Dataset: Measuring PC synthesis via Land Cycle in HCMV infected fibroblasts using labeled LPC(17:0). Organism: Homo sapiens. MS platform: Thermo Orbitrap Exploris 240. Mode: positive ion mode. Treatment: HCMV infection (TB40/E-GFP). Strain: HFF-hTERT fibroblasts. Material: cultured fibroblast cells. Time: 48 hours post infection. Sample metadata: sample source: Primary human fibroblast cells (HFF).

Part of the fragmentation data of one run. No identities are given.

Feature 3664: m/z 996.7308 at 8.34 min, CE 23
[996.732|1.00]

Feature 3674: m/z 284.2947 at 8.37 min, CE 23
[284.294|1.00]

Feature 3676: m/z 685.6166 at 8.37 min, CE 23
[73.047|0.09, 88.112|0.22, 221.084|0.21, 222.087|0.06, 225.043|0.06, 239.095|0.10, 299.063|0.10, 341.018|0.08, 342.019|0.12, 355.070|0.33, 356.070|0.32, 357.069|0.20, 359.029|0.34, 360.028|0.25, 361.027|0.10, 429.088|0.74, 430.089|1.00, 431.087|0.43]

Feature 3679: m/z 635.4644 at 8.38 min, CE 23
[76.994|0.09, 136.824|0.08, 228.965|0.21, 354.337|0.13, 380.352|0.19, 548.112|0.09, 635.456|1.00]

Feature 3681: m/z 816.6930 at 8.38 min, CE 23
[184.073|1.00, 185.077|0.27, 186.078|0.15, 631.564|0.03, 757.566|0.02]

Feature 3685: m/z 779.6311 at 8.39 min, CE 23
[184.073|1.00, 779.632|0.26]

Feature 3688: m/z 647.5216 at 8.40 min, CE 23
[647.521|1.00]

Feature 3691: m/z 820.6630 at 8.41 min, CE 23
[184.073|0.09, 185.077|0.01, 733.474|0.01, 761.548|0.01, 820.662|1.00]

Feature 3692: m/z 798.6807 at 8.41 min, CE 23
[184.073|1.00, 185.077|0.02, 207.998|0.03, 264.268|0.10, 278.284|0.02, 600.607|0.05, 618.617|0.11, 657.578|0.03, 739.516|0.03, 780.669|0.07]

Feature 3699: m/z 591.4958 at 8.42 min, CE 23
[591.499|1.00]

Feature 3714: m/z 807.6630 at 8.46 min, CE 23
[184.073|1.00, 278.284|0.07, 279.287|0.05, 627.625|0.03, 807.666|0.30]

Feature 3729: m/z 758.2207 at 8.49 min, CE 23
[149.045|0.14, 167.056|0.08, 184.073|1.00, 221.084|0.21, 225.043|0.10, 239.095|0.18, 281.051|0.45, 295.103|0.09, 299.062|0.97, 341.018|0.12, 355.070|0.47, 359.028|0.34, 369.122|0.03, 415.037|0.45, 429.089|0.64, 475.001|0.04, 503.107|0.56, 758.221|0.07]

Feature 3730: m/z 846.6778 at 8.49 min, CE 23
[102.128|0.01, 164.008|0.01, 184.073|0.20, 185.077|0.01, 202.090|0.01, 558.972|0.01, 661.611|0.09, 662.612|0.01, 705.578|0.01, 787.560|0.03, 788.578|0.01, 803.555|0.02, 835.668|0.01, 836.668|0.01, 846.678|1.00]

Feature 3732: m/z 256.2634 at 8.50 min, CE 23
[256.263|1.00]

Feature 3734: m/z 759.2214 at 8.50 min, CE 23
[149.045|0.06, 184.073|1.00, 221.084|0.07, 239.095|0.06, 281.051|0.15, 282.052|0.07, 299.062|0.30, 300.062|0.17, 355.070|0.12, 356.070|0.09, 359.028|0.11, 360.028|0.06, 415.037|0.09, 416.037|0.12, 429.088|0.14, 430.089|0.19, 503.108|0.10, 504.108|0.19]

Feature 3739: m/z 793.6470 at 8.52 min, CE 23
[184.073|1.00, 793.654|0.22]

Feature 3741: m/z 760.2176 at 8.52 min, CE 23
[184.073|1.00, 299.062|0.02]

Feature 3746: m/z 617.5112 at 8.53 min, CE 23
[617.511|1.00]

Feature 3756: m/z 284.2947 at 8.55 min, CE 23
[202.078|0.01, 284.295|1.00]

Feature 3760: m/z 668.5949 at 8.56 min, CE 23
[202.078|0.01, 668.594|1.00]

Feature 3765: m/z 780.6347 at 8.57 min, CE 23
[184.073|1.00, 185.077|0.13, 737.545|0.04, 780.641|0.23]

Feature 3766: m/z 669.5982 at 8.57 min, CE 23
[668.595|0.01, 669.598|1.00]

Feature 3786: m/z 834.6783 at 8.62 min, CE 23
[184.073|0.01, 747.490|0.01, 776.592|0.01, 834.677|1.00]

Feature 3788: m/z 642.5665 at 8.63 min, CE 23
[68.019|0.18, 102.128|0.19, 170.119|0.18, 191.107|0.40, 198.203|0.18, 228.963|0.29, 397.332|0.49, 425.363|1.00, 453.394|0.85, 481.423|0.90, 642.573|0.90]

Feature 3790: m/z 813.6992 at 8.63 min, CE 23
[184.073|1.00, 633.636|0.02, 795.682|0.03, 813.688|0.03]

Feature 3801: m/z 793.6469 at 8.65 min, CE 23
[184.073|0.43, 185.077|0.04, 252.269|0.05, 264.268|1.00, 278.284|0.10, 282.279|0.04, 368.388|0.03, 444.332|0.03, 602.622|0.08, 614.622|0.40, 616.638|0.12, 632.633|0.19, 735.536|0.03]

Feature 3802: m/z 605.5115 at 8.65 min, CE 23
[605.509|1.00]

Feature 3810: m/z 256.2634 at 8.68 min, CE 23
[256.263|1.00]

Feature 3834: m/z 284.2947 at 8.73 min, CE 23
[284.294|1.00]

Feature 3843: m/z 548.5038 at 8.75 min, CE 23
[153.825|0.68, 164.109|0.69, 228.961|1.00, 228.973|0.65, 271.775|0.62, 365.173|0.61, 401.265|0.63, 507.064|0.75]

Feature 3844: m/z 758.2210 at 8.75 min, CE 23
[149.045|0.03, 184.073|1.00, 202.078|0.08, 221.084|0.10, 225.043|0.03, 239.095|0.06, 281.051|0.14, 299.061|0.27, 339.290|0.04, 341.019|0.05, 355.070|0.17, 359.028|0.12, 367.321|0.07, 381.336|0.03, 395.352|0.04, 415.036|0.13, 429.088|0.23, 503.108|0.18]

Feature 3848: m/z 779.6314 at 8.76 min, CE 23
[184.073|1.00, 202.078|0.02, 655.620|0.04, 779.629|0.32]

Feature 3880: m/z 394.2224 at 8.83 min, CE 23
[83.080|0.86, 93.962|1.00, 171.042|0.77, 184.154|0.83, 239.781|0.81, 244.239|0.87, 274.924|0.87]

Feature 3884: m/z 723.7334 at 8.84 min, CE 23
[92.950|0.17, 100.112|0.26, 184.074|0.25, 188.091|0.14, 228.959|0.16, 361.274|1.00, 364.262|0.40, 599.498|0.23, 600.505|0.19, 664.460|0.39, 665.466|0.17, 713.994|0.18]

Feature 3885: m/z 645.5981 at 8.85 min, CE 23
[228.971|0.01, 645.598|1.00]

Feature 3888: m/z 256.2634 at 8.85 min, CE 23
[256.263|1.00]

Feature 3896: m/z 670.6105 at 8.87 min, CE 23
[670.609|1.00]

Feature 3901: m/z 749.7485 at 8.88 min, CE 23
[88.109|0.03, 88.112|0.14, 139.840|0.03, 184.073|1.00, 185.077|0.12, 202.089|0.06, 228.968|0.05, 264.268|0.05, 361.274|0.10, 387.290|0.07, 390.277|0.05, 519.370|0.03, 609.235|0.03, 619.528|0.03, 630.618|0.03, 655.187|0.03]

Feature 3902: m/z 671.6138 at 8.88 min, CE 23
[670.610|0.02, 671.613|1.00]

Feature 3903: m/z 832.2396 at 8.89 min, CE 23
[149.045|0.04, 184.073|1.00, 185.077|0.14, 186.078|0.03, 221.084|0.15, 225.043|0.05, 239.095|0.12, 281.051|0.12, 295.104|0.05, 299.062|0.22, 355.070|0.93, 359.029|0.08, 415.036|0.10, 429.089|0.12, 489.057|0.03, 503.108|0.07, 647.596|0.03, 789.573|0.06]

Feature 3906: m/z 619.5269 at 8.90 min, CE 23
[619.527|1.00]

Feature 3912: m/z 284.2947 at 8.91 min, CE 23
[284.294|1.00]

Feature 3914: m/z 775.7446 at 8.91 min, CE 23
[102.128|0.09, 184.073|1.00, 185.077|0.12, 591.534|0.04, 634.621|0.02]

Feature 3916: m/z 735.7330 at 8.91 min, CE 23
[91.094|0.05, 184.073|1.00, 185.077|0.19, 264.269|0.08, 320.399|0.06, 599.558|0.06, 721.650|0.05]

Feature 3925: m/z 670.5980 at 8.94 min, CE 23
[481.424|1.00]

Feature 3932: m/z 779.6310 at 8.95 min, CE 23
[184.073|1.00, 655.620|0.07, 779.626|0.31]

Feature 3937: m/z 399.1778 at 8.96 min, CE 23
[57.070|0.01, 81.070|0.01, 116.107|0.01, 127.112|0.01, 134.117|0.01, 228.968|0.01, 380.353|0.01, 381.354|0.01, 399.177|1.00]

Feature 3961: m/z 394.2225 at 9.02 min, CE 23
[68.029|0.70, 72.008|0.85, 130.918|0.74, 228.968|1.00, 230.748|0.75, 322.398|0.68, 371.445|0.68]

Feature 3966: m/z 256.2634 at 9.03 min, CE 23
[256.263|1.00]

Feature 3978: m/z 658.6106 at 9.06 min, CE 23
[658.610|1.00]

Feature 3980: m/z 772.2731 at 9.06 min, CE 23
[149.045|0.04, 167.056|0.02, 184.073|1.00, 221.084|0.24, 225.043|0.07, 228.968|0.03, 239.094|0.17, 281.052|0.04, 295.103|0.21, 299.062|0.06, 313.116|0.02, 355.070|0.03, 369.121|0.18]

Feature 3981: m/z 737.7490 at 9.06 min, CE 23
[184.074|1.00, 245.145|0.24, 305.139|0.25, 338.411|0.23, 361.273|0.83, 502.174|0.23, 538.643|0.22, 546.957|0.27, 581.233|0.24, 613.515|0.43, 624.104|0.25, 716.943|0.28]

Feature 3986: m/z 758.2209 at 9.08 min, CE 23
[149.045|0.08, 167.056|0.03, 184.073|1.00, 221.084|0.13, 225.043|0.08, 228.968|0.05, 239.096|0.10, 281.051|0.28, 295.103|0.07, 299.062|0.63, 299.082|0.04, 341.019|0.07, 355.070|0.24, 359.029|0.21, 415.036|0.22, 429.088|0.40, 475.003|0.04, 503.107|0.34]

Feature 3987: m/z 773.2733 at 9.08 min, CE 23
[184.073|1.00, 185.077|0.04, 221.085|0.06, 225.043|0.02, 239.095|0.05, 240.095|0.02, 295.103|0.05, 296.106|0.03, 369.122|0.03]

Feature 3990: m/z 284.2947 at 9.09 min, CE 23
[284.295|1.00]

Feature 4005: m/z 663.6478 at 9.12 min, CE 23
[278.284|0.03, 380.352|0.06, 381.356|0.09, 495.265|0.24, 496.269|0.02, 551.328|0.80, 552.332|0.16, 607.390|1.00, 608.394|0.17]

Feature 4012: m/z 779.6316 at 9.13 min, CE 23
[184.073|1.00, 655.617|0.02, 779.629|0.23]

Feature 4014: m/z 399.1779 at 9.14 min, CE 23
[116.107|0.01, 127.112|0.01, 134.118|0.01, 156.146|0.01, 202.066|0.01, 380.352|0.01, 381.355|0.01, 399.178|1.00]

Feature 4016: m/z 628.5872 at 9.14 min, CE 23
[84.950|0.55, 86.938|0.49, 228.972|0.64, 280.292|0.58, 483.001|0.59, 628.596|1.00]

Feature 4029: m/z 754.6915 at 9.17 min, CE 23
[102.128|1.00, 155.167|0.12, 184.074|0.39, 202.089|0.21, 228.963|0.16, 363.290|0.36, 364.262|0.13, 386.701|0.12, 391.321|0.67, 392.294|0.14, 453.358|0.14, 665.331|0.12, 670.699|0.13, 695.465|0.14, 745.757|0.12]
